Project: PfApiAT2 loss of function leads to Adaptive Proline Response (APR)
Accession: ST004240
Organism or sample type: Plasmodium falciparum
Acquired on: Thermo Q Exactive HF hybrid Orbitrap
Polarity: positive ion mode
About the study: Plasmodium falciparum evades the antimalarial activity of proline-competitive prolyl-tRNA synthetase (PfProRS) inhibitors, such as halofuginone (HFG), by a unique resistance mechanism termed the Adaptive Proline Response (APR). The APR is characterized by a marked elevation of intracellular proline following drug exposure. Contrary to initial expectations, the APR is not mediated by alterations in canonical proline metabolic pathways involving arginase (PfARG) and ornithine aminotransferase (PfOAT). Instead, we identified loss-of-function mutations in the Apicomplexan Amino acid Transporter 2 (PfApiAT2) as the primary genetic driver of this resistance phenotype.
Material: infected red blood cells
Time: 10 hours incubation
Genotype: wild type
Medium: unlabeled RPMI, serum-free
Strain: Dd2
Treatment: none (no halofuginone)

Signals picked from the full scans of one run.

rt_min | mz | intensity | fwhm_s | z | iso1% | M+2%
13.77 | 765.350 | 3.5e5 | 2 | - | - | -
13.77 | 792.260 | 3.2e5 | 3 | - | - | -
13.78 | 797.315 | 3.1e6 | 12 | - | - | -
13.78 | 688.819 | 1.5e6 | 2 | - | - | -
13.78 | 720.475 | 1.2e6 | 5 | - | - | -
13.78 | 755.195 | 1.1e6 | 2 | - | - | -
13.78 | 757.699 | 1.1e6 | 1 | - | - | -
13.78 | 796.313 | 9.4e5 | 2 | - | - | -
13.78 | 756.299 | 7.8e5 | 2 | - | - | -
13.78 | 658.479 | 6.2e5 | 2 | - | - | -
13.78 | 758.396 | 5.3e5 | 2 | - | - | -
13.78 | 687.090 | 4.7e5 | 4 | - | - | -
13.78 | 756.732 | 4.3e5 | 2 | - | - | -
13.78 | 759.196 | 3.9e5 | 2 | - | - | -
13.78 | 686.908 | 3.1e5 | 5 | - | - | -
13.78 | 757.549 | 2.9e6 | 6 | - | - | -
13.78 | 793.944 | 6.2e5 | 2 | - | - | -
13.78 | 686.454 | 5.5e5 | 3 | - | - | -
13.78 | 753.350 | 4.5e5 | 4 | - | - | -
13.78 | 794.997 | 4.2e5 | 2 | - | - | -
13.78 | 717.096 | 3.2e5 | 3 | - | - | -
13.79 | 797.473 | 1.4e6 | 2 | 1 | 30 | -
13.79 | 754.497 | 9.7e5 | 1 | - | - | -
13.79 | 754.449 | 8.4e5 | 2 | 2 | 72 | -
13.79 | 658.959 | 6.9e5 | 4 | - | - | -
13.79 | 794.058 | 6.4e5 | 2 | - | - | -
13.79 | 798.420 | 5.5e5 | 2 | - | - | -
13.79 | 792.210 | 4.7e5 | 2 | - | - | -
13.79 | 793.050 | 4.3e5 | 5 | - | - | -
13.79 | 796.527 | 4.0e5 | 4 | - | - | -
13.79 | 754.749 | 4.0e5 | 3 | - | - | -
13.79 | 718.331 | 3.8e5 | 1 | - | - | -
13.79 | 752.497 | 3.6e5 | 2 | - | - | -
13.79 | 754.845 | 5.3e5 | 3 | - | - | -
13.79 | 793.257 | 4.1e5 | 3 | - | - | -
13.80 | 721.524 | 2.3e6 | 2 | 1 | 28 | -
13.80 | 720.668 | 8.3e5 | 3 | 3 | 105 | -
13.80 | 797.632 | 7.3e5 | 3 | - | - | -
13.80 | 758.500 | 7.0e5 | 2 | - | - | -
13.80 | 795.468 | 4.2e5 | 3 | - | - | -
13.80 | 797.368 | 2.4e6 | 11 | - | - | -
13.80 | 688.683 | 1.8e6 | 11 | - | - | -
13.80 | 794.571 | 8.7e5 | 3 | - | - | -
13.80 | 631.294 | 5.8e5 | 3 | - | - | -
13.80 | 795.211 | 3.8e5 | 2 | - | - | -
13.81 | 658.654 | 1.5e6 | 3 | - | - | -
13.81 | 757.751 | 7.3e5 | 1 | - | - | -
13.81 | 754.898 | 6.7e5 | 11 | - | - | -
13.81 | 718.481 | 6.6e5 | 2 | - | - | -
13.81 | 758.197 | 5.1e5 | 2 | - | - | -
13.81 | 718.713 | 4.8e5 | 2 | - | - | -
13.81 | 793.527 | 4.0e5 | 6 | - | - | -
13.81 | 793.419 | 3.7e5 | 2 | - | - | -
13.81 | 721.810 | 3.1e5 | 3 | - | - | -
13.81 | 756.495 | 1.6e6 | 2 | - | - | -
13.81 | 794.469 | 1.2e6 | 2 | - | - | -
13.81 | 658.829 | 9.4e5 | 1 | - | - | -
13.81 | 657.825 | 5.0e5 | 3 | - | - | -
13.81 | 758.249 | 3.2e5 | 3 | 1 | 73 | -
13.81 | 796.789 | 1.3e6 | 4 | - | - | -
13.81 | 756.348 | 1.2e6 | 4 | - | - | -
13.81 | 719.283 | 1.2e6 | 1 | 1 | 60 | -
13.81 | 720.427 | 9.7e5 | 3 | - | - | -
13.81 | 658.870 | 7.2e5 | 2 | - | - | -
13.81 | 796.580 | 6.1e5 | 3 | - | - | -
13.81 | 795.947 | 5.5e5 | 2 | - | - | -
13.81 | 795.999 | 5.5e5 | 3 | - | - | -
13.81 | 687.226 | 3.9e5 | 2 | - | - | -
13.81 | 752.794 | 3.7e5 | 2 | - | - | -
13.82 | 794.369 | 1.4e6 | 8 | - | - | -
13.82 | 758.649 | 5.9e5 | 2 | - | - | -
13.82 | 686.499 | 5.8e5 | 3 | - | - | -
13.82 | 793.101 | 5.6e5 | 2 | - | - | -
13.82 | 631.251 | 5.5e5 | 6 | - | - | -
13.82 | 605.962 | 4.7e5 | 5 | - | - | -
13.82 | 686.548 | 4.4e5 | 2 | - | - | -
13.82 | 688.637 | 3.0e6 | 2 | - | - | -
13.82 | 797.420 | 2.2e6 | 2 | - | - | -
13.82 | 757.048 | 1.9e6 | 3 | - | - | -
13.82 | 720.380 | 8.1e5 | 5 | - | - | -
13.82 | 722.335 | 8.0e5 | 6 | - | - | -
13.82 | 794.890 | 7.5e5 | 2 | - | - | -
13.82 | 720.620 | 5.9e5 | 4 | - | - | -
13.82 | 754.495 | 5.7e5 | 2 | 2 | 129 | -
13.82 | 756.950 | 5.5e5 | 7 | - | - | -
13.82 | 752.598 | 4.8e5 | 2 | - | - | -
13.82 | 718.425 | 4.6e5 | 5 | - | - | -
13.82 | 722.051 | 4.5e5 | 3 | - | - | -
13.82 | 792.522 | 4.1e5 | 2 | - | - | -
13.82 | 88.566 | 3.0e5 | 15 | - | - | -
13.82 | 799.054 | 2.9e5 | 3 | - | - | -
13.82 | 791.689 | 2.9e5 | 2 | - | - | -
13.83 | 756.544 | 1.2e6 | 9 | - | - | -
13.83 | 794.677 | 1.0e6 | 3 | - | - | -
13.83 | 722.290 | 7.7e5 | 3 | - | - | -
13.83 | 756.734 | 7.3e5 | 3 | - | - | -
13.83 | 719.236 | 7.0e5 | 4 | - | - | -
13.83 | 720.524 | 7.0e5 | 2 | - | - | -
13.83 | 631.169 | 6.8e5 | 2 | - | - | -
13.83 | 722.107 | 5.8e5 | 2 | - | - | -
13.83 | 792.165 | 5.4e5 | 3 | - | - | -
13.83 | 687.773 | 5.0e5 | 3 | - | - | -
13.83 | 798.365 | 4.9e5 | 3 | - | - | -
13.83 | 687.908 | 4.7e5 | 4 | - | - | -
13.83 | 685.998 | 4.2e5 | 2 | - | - | -
13.83 | 756.203 | 3.9e5 | 1 | - | - | -
13.83 | 759.299 | 3.9e5 | 3 | - | - | -
13.83 | 658.784 | 1.4e6 | 3 | - | - | -
13.83 | 754.545 | 7.8e5 | 4 | 1 | 37 | -
13.83 | 754.348 | 7.5e5 | 3 | - | - | -
13.83 | 793.317 | 7.3e5 | 7 | - | - | -
13.83 | 754.201 | 6.0e5 | 2 | - | - | -
13.83 | 755.399 | 5.9e5 | 4 | - | - | -
13.83 | 753.446 | 5.2e5 | 3 | - | - | -
13.83 | 793.365 | 5.0e5 | 3 | - | - | -
13.83 | 719.000 | 4.9e5 | 4 | 3 | 115 | -
13.83 | 631.377 | 4.1e5 | 3 | - | - | -
13.83 | 793.210 | 4.1e5 | 5 | - | - | -
13.83 | 797.682 | 3.3e5 | 2 | - | - | -
13.84 | 722.380 | 8.0e5 | 4 | - | - | -
13.84 | 794.995 | 5.3e5 | 3 | - | - | -
13.84 | 753.496 | 4.8e5 | 4 | - | - | -
13.84 | 688.226 | 4.7e5 | 2 | - | - | -
13.84 | 795.575 | 4.5e5 | 2 | - | - | -
13.84 | 791.890 | 3.0e5 | 1 | - | - | -
13.84 | 658.611 | 2.3e6 | 1 | - | - | -
13.84 | 757.649 | 1.1e6 | 4 | - | - | -
13.84 | 755.296 | 6.4e5 | 2 | - | - | -
13.84 | 795.892 | 4.8e5 | 3 | - | - | -
13.84 | 753.300 | 3.9e5 | 6 | - | - | -
13.85 | 755.699 | 5.5e5 | 3 | - | - | -
13.85 | 793.468 | 3.9e5 | 4 | - | - | -
13.85 | 759.200 | 4.3e5 | 2 | - | - | -
13.85 | 658.004 | 4.2e5 | 1 | - | - | -
13.85 | 793.624 | 3.5e5 | 4 | - | - | -
13.85 | 754.753 | 3.4e5 | 4 | - | - | -
13.85 | 688.365 | 1.9e6 | 2 | - | - | -
13.85 | 658.698 | 1.4e6 | 2 | - | - | -
13.85 | 794.418 | 1.3e6 | 5 | - | - | -
13.85 | 658.871 | 6.1e5 | 5 | - | - | -
13.85 | 721.715 | 5.9e5 | 4 | - | - | -
13.85 | 717.001 | 5.8e5 | 1 | - | - | -
13.85 | 719.096 | 5.5e5 | 4 | - | - | -
13.85 | 753.598 | 4.7e5 | 10 | - | - | -
13.85 | 796.527 | 4.4e5 | 3 | - | - | -
13.85 | 690.800 | 3.5e5 | 2 | - | - | -
13.85 | 755.796 | 3.0e5 | 2 | - | - | -
13.85 | 687.181 | 2.9e5 | 2 | - | - | -
13.86 | 688.455 | 2.7e6 | 5 | - | - | -
13.86 | 796.315 | 1.2e6 | 2 | - | - | -
13.86 | 756.640 | 9.4e5 | 2 | - | - | -
13.86 | 658.480 | 9.4e5 | 1 | - | - | -
13.86 | 794.840 | 7.1e5 | 4 | - | - | -
13.86 | 796.474 | 5.1e5 | 3 | - | - | -
13.86 | 755.851 | 5.5e5 | 4 | - | - | -
13.87 | 756.251 | 7.7e5 | 3 | - | - | -
13.87 | 756.296 | 7.6e5 | 3 | - | - | -
13.87 | 631.211 | 4.2e5 | 3 | - | - | -
13.87 | 794.519 | 1.1e6 | 2 | 1 | 43 | -
13.87 | 757.750 | 6.6e5 | 4 | - | - | -
13.87 | 756.685 | 4.5e5 | 3 | - | - | -
13.87 | 758.500 | 3.8e5 | 3 | - | - | -
13.87 | 799.526 | 3.7e5 | 2 | - | - | -
13.88 | 720.522 | 5.9e5 | 3 | - | - | -
13.88 | 795.419 | 5.0e5 | 3 | - | - | -
13.88 | 754.851 | 3.4e5 | 4 | - | - | -
13.88 | 720.290 | 3.3e5 | 1 | - | - | -
13.88 | 685.768 | 2.9e5 | 2 | - | - | -
13.88 | 756.998 | 1.3e6 | 2 | - | - | -
13.88 | 796.789 | 1.1e6 | 3 | - | - | -
13.88 | 754.298 | 5.3e5 | 4 | - | - | -
13.88 | 688.957 | 4.1e5 | 5 | - | - | -
13.89 | 720.713 | 7.9e5 | 2 | - | - | -
13.89 | 754.899 | 3.0e5 | 2 | - | - | -
13.89 | 797.525 | 7.2e5 | 3 | - | - | -
13.89 | 793.419 | 5.7e5 | 3 | - | - | -
13.89 | 758.398 | 5.3e5 | 4 | - | - | -
13.89 | 792.992 | 4.2e5 | 5 | - | - | -
13.89 | 798.313 | 4.1e5 | 3 | - | - | -
13.89 | 792.470 | 4.0e5 | 3 | - | - | -
13.89 | 755.902 | 3.6e5 | 2 | - | - | -
13.89 | 756.447 | 1.7e6 | 1 | - | - | -
13.89 | 796.735 | 4.7e5 | 2 | - | - | -
13.89 | 758.346 | 4.0e5 | 4 | - | - | -
13.90 | 798.051 | 6.8e5 | 2 | - | - | -
13.90 | 794.115 | 5.7e5 | 4 | - | - | -
13.90 | 722.153 | 5.1e5 | 4 | - | - | -
13.90 | 758.749 | 4.4e5 | 3 | - | - | -
13.90 | 793.831 | 3.8e5 | 3 | - | - | -
13.90 | 719.859 | 3.1e5 | 3 | - | - | -
13.90 | 752.800 | 3.0e5 | 4 | - | - | -
13.90 | 794.945 | 7.4e5 | 2 | - | - | -
13.90 | 796.208 | 7.2e5 | 1 | - | - | -
13.90 | 687.866 | 5.7e5 | 2 | - | - | -
13.90 | 755.638 | 4.6e5 | 2 | - | - | -
13.90 | 793.570 | 3.5e5 | 4 | - | - | -
13.90 | 718.326 | 3.3e5 | 3 | - | - | -
13.90 | 686.725 | 3.0e5 | 2 | - | - | -
13.91 | 757.600 | 1.8e6 | 3 | - | - | -
13.91 | 794.166 | 9.7e5 | 3 | - | - | -
13.91 | 792.267 | 4.2e5 | 2 | - | - | -
13.91 | 631.086 | 4.1e5 | 3 | - | - | -
13.91 | 754.846 | 4.0e5 | 3 | - | - | -
13.91 | 755.947 | 3.5e5 | 5 | - | - | -
13.91 | 798.527 | 3.2e5 | 3 | - | - | -
13.91 | 794.368 | 1.7e6 | 2 | - | - | -
13.91 | 688.364 | 1.4e6 | 2 | - | - | -
13.91 | 722.428 | 6.0e5 | 2 | - | - | -
13.91 | 687.684 | 5.9e5 | 4 | - | - | -
13.91 | 758.651 | 5.3e5 | 2 | - | - | -
13.91 | 798.630 | 4.4e5 | 5 | - | - | -
13.91 | 755.745 | 4.1e5 | 3 | - | - | -
13.91 | 758.100 | 3.5e5 | 3 | - | - | -
13.91 | 687.545 | 2.9e5 | 3 | - | - | -
13.92 | 793.842 | 5.6e5 | 3 | - | - | -
13.92 | 755.199 | 4.9e5 | 4 | - | - | -
13.92 | 719.381 | 4.9e5 | 4 | - | - | -
13.92 | 755.495 | 4.5e5 | 6 | - | - | -
13.92 | 720.906 | 3.3e5 | 3 | - | - | -
13.92 | 794.317 | 1.9e6 | 1 | - | - | -
13.92 | 756.496 | 1.2e6 | 2 | - | - | -
13.92 | 794.787 | 7.9e5 | 3 | - | - | -
13.92 | 721.668 | 6.7e5 | 5 | - | - | -
13.92 | 722.288 | 6.3e5 | 3 | - | - | -
13.92 | 720.426 | 6.0e5 | 2 | - | - | -
13.92 | 757.701 | 5.6e5 | 2 | 2 | 85 | -
13.92 | 718.522 | 5.5e5 | 2 | - | - | -
13.92 | 753.549 | 5.3e5 | 4 | - | - | -
13.92 | 755.796 | 5.2e5 | 3 | - | - | -
13.92 | 754.495 | 4.8e5 | 2 | - | - | -
13.92 | 793.416 | 4.4e5 | 2 | - | - | -
13.92 | 631.334 | 4.3e5 | 4 | - | - | -
13.92 | 720.711 | 4.3e5 | 3 | - | - | -
13.93 | 721.572 | 1.8e6 | 2 | - | - | -
13.93 | 686.134 | 5.9e5 | 2 | - | - | -
13.93 | 720.614 | 5.4e5 | 2 | - | - | -
13.93 | 687.636 | 4.6e5 | 4 | - | - | -
13.93 | 793.099 | 3.8e5 | 3 | - | - | -
13.93 | 606.082 | 3.6e5 | 2 | - | - | -
13.93 | 719.658 | 3.3e5 | 3 | - | - | -
13.93 | 718.377 | 2.9e5 | 6 | - | - | -
13.93 | 793.943 | 5.6e5 | 4 | - | - | -
13.93 | 631.209 | 4.6e5 | 2 | - | - | -
13.93 | 687.776 | 3.5e5 | 2 | - | - | -
13.93 | 754.447 | 3.5e5 | 1 | 2 | 109 | -
13.93 | 719.139 | 3.2e5 | 6 | 3 | 96 | -
13.93 | 760.100 | 2.9e5 | 2 | - | - | -
13.94 | 688.273 | 7.0e5 | 4 | - | - | -
13.94 | 796.420 | 6.6e5 | 2 | - | - | -
13.94 | 794.997 | 5.2e5 | 3 | 1 | 73 | -
13.94 | 795.264 | 5.2e5 | 2 | - | - | -
13.94 | 687.815 | 5.1e5 | 4 | - | - | -
13.94 | 722.382 | 4.5e5 | 2 | - | - | -
13.94 | 721.620 | 7.8e5 | 3 | - | - | -
13.94 | 755.299 | 5.4e5 | 4 | - | - | -
13.94 | 758.149 | 4.8e5 | 1 | - | - | -
13.94 | 755.651 | 3.4e5 | 7 | - | - | -
13.94 | 686.679 | 3.1e5 | 3 | - | - | -
13.94 | 798.107 | 3.0e5 | 4 | - | - | -
13.94 | 795.100 | 2.9e5 | 2 | - | - | -
13.94 | 720.571 | 6.1e5 | 2 | - | - | -
13.94 | 686.546 | 5.2e5 | 2 | - | - | -
13.94 | 687.910 | 4.6e5 | 7 | - | - | -
13.94 | 722.148 | 4.5e5 | 4 | - | - | -
13.94 | 718.426 | 4.3e5 | 4 | - | - | -
13.94 | 689.681 | 4.1e5 | 3 | - | - | -
13.95 | 631.251 | 5.1e5 | 8 | - | - | -
13.95 | 755.095 | 4.7e5 | 3 | - | - | -
13.95 | 719.188 | 4.2e5 | 2 | - | - | -
13.95 | 754.749 | 3.3e5 | 3 | - | - | -
13.95 | 754.993 | 3.1e5 | 3 | - | - | -
13.95 | 718.474 | 2.9e5 | 5 | - | - | -
13.95 | 688.865 | 6.1e5 | 2 | - | - | -
13.95 | 798.316 | 4.5e5 | 2 | - | - | -
13.95 | 795.522 | 4.2e5 | 7 | - | - | -
13.95 | 756.781 | 2.9e5 | 2 | - | - | -
13.96 | 794.317 | 1.1e6 | 4 | - | - | -
13.96 | 756.399 | 7.0e5 | 6 | - | - | -
13.96 | 796.525 | 5.8e5 | 2 | - | - | -
13.96 | 688.909 | 3.9e5 | 3 | - | - | -
13.96 | 754.196 | 3.7e5 | 6 | - | - | -
13.96 | 797.996 | 3.3e5 | 2 | - | - | -
13.96 | 757.699 | 6.2e5 | 2 | - | - | -
13.96 | 758.549 | 6.1e5 | 2 | - | - | -
13.96 | 754.247 | 5.2e5 | 8 | - | - | -
13.96 | 658.917 | 4.5e5 | 1 | - | - | -
13.96 | 658.871 | 4.0e5 | 6 | - | - | -
13.96 | 753.002 | 3.9e5 | 2 | 2 | 64 | -
13.96 | 798.529 | 3.6e5 | 1 | - | - | -
13.96 | 719.858 | 3.6e5 | 3 | - | - | -
13.96 | 656.000 | 2.9e5 | 2 | - | - | -
13.97 | 756.448 | 1.1e6 | 2 | - | - | -
13.97 | 756.639 | 8.4e5 | 2 | - | - | -
13.97 | 793.996 | 5.1e5 | 4 | - | - | -
13.97 | 753.450 | 4.6e5 | 2 | - | - | -
13.97 | 795.471 | 3.8e5 | 9 | - | - | -
13.97 | 793.422 | 3.5e5 | 2 | - | - | -
13.97 | 719.092 | 3.3e5 | 2 | 3 | 108 | -
13.97 | 754.895 | 2.9e5 | 3 | - | - | -
13.97 | 658.523 | 8.4e5 | 3 | - | - | -
13.97 | 759.147 | 3.9e5 | 5 | - | - | -
13.97 | 753.651 | 3.8e5 | 3 | - | - | -
13.97 | 793.367 | 3.5e5 | 3 | - | - | -
13.97 | 794.941 | 3.3e5 | 4 | - | - | -
13.97 | 686.590 | 2.9e5 | 4 | - | - | -
13.98 | 688.730 | 1.2e6 | 1 | - | - | -
13.98 | 798.261 | 3.6e5 | 6 | - | - | -
13.98 | 758.299 | 5.6e5 | 3 | - | - | -
13.98 | 754.350 | 4.5e5 | 3 | 1 | 65 | -
13.98 | 793.889 | 4.5e5 | 9 | - | - | -
13.98 | 799.364 | 4.2e5 | 4 | - | - | -
13.98 | 755.197 | 4.0e5 | 4 | - | - | -
13.98 | 793.313 | 3.9e5 | 7 | - | - | -
13.98 | 687.862 | 3.8e5 | 2 | - | - | -
13.98 | 796.421 | 8.7e5 | 2 | - | - | -
13.98 | 754.298 | 7.1e5 | 2 | - | - | -
13.98 | 720.379 | 5.7e5 | 3 | - | - | -
13.98 | 796.049 | 5.6e5 | 5 | - | - | -
13.98 | 794.839 | 4.2e5 | 5 | - | - | -
13.98 | 795.102 | 3.7e5 | 2 | - | - | -
13.98 | 721.903 | 3.2e5 | 4 | - | - | -
13.99 | 722.334 | 6.8e5 | 4 | - | - | -
13.99 | 797.577 | 4.9e5 | 2 | - | - | -
13.99 | 796.736 | 4.7e5 | 2 | - | - | -
13.99 | 758.648 | 4.5e5 | 3 | - | - | -
13.99 | 722.104 | 4.0e5 | 4 | - | - | -
13.99 | 752.849 | 3.5e5 | 2 | - | - | -
13.99 | 793.051 | 3.3e5 | 2 | - | - | -
13.99 | 796.209 | 6.3e5 | 2 | - | - | -
13.99 | 720.666 | 5.3e5 | 3 | - | - | -
13.99 | 722.429 | 4.9e5 | 3 | - | - | -
13.99 | 759.999 | 3.0e5 | 2 | - | - | -
14.00 | 658.785 | 9.0e5 | 2 | - | - | -
14.00 | 798.367 | 5.3e5 | 2 | - | - | -
14.00 | 796.682 | 4.1e5 | 3 | - | - | -
14.00 | 687.954 | 4.0e5 | 6 | - | - | -
14.00 | 759.348 | 3.3e5 | 3 | - | - | -
14.00 | 755.049 | 7.0e5 | 3 | - | - | -
14.00 | 719.001 | 5.1e5 | 3 | - | - | -
14.00 | 722.237 | 4.9e5 | 5 | - | - | -
14.00 | 796.577 | 4.0e5 | 1 | - | - | -
14.00 | 758.497 | 3.8e5 | 4 | - | - | -
14.00 | 717.141 | 3.7e5 | 1 | - | - | -
14.00 | 720.477 | 3.6e5 | 4 | - | - | -
14.01 | 754.998 | 5.4e5 | 2 | 2 | 49 | -
14.01 | 754.399 | 4.2e5 | 1 | - | - | -
14.01 | 797.947 | 3.3e5 | 4 | - | - | -
14.01 | 795.052 | 3.3e5 | 4 | - | - | -
14.01 | 721.095 | 1.4e6 | 2 | - | - | -
14.01 | 794.113 | 7.2e5 | 2 | - | - | -
14.01 | 719.286 | 3.6e5 | 3 | - | - | -
14.01 | 687.912 | 3.3e5 | 2 | - | - | -
14.01 | 795.315 | 2.9e5 | 3 | - | - | -
14.01 | 758.248 | 2.9e5 | 4 | - | - | -
14.02 | 758.050 | 3.7e5 | 5 | - | - | -
14.02 | 717.954 | 3.1e5 | 2 | - | - | -
14.02 | 792.313 | 3.0e5 | 3 | - | - | -
14.02 | 794.369 | 6.7e5 | 3 | - | - | -
14.02 | 794.786 | 5.1e5 | 1 | - | - | -
14.02 | 796.156 | 5.0e5 | 6 | - | - | -
14.02 | 721.621 | 3.4e5 | 1 | - | - | -
14.03 | 756.250 | 5.5e5 | 6 | - | - | -
14.03 | 719.236 | 3.9e5 | 5 | - | - | -
14.03 | 720.331 | 3.8e5 | 2 | - | - | -
14.03 | 755.746 | 3.2e5 | 2 | - | - | -
14.03 | 798.053 | 4.0e5 | 2 | - | - | -
14.03 | 797.736 | 3.3e5 | 2 | - | - | -
14.03 | 658.436 | 3.3e5 | 5 | - | - | -
14.03 | 798.473 | 3.2e5 | 5 | - | - | -
14.03 | 795.575 | 3.2e5 | 5 | - | - | -
14.03 | 794.842 | 6.9e5 | 2 | - | - | -
14.03 | 658.741 | 6.8e5 | 2 | - | - | -
14.03 | 758.399 | 5.0e5 | 3 | - | - | -
14.03 | 722.194 | 5.0e5 | 7 | - | - | -
14.03 | 798.209 | 4.6e5 | 10 | - | - | -
14.03 | 754.797 | 4.3e5 | 3 | - | - | -
14.03 | 798.104 | 3.9e5 | 2 | - | - | -
14.03 | 797.892 | 3.4e5 | 2 | - | - | -
14.03 | 722.143 | 3.1e5 | 8 | - | - | -
14.04 | 794.468 | 6.8e5 | 4 | - | - | -
14.04 | 754.345 | 3.1e5 | 4 | - | - | -
14.04 | 795.947 | 3.1e5 | 2 | - | - | -
14.04 | 658.566 | 7.0e5 | 3 | - | - | -
14.04 | 793.888 | 3.5e5 | 2 | - | - | -
14.05 | 756.300 | 5.0e5 | 8 | - | - | -
14.05 | 658.829 | 4.5e5 | 2 | - | - | -
14.05 | 658.610 | 7.5e5 | 3 | - | - | -
14.05 | 755.248 | 3.5e5 | 1 | - | - | -
14.06 | 719.379 | 5.1e5 | 3 | 3 | 68 | -
14.06 | 687.818 | 4.0e5 | 7 | - | - | -
14.06 | 760.048 | 5.0e5 | 1 | - | - | -
14.06 | 688.865 | 3.7e5 | 3 | - | - | -
14.06 | 751.388 | 2.9e5 | 4 | - | - | -
14.07 | 757.599 | 1.1e6 | 3 | - | - | -
14.07 | 721.048 | 8.5e5 | 4 | - | - | -
14.07 | 721.619 | 5.2e5 | 2 | - | - | -
14.07 | 720.999 | 4.3e5 | 2 | - | - | -
14.07 | 798.315 | 4.0e5 | 5 | - | - | -
14.07 | 793.471 | 3.2e5 | 3 | - | - | -
14.07 | 755.098 | 4.8e5 | 2 | - | - | -
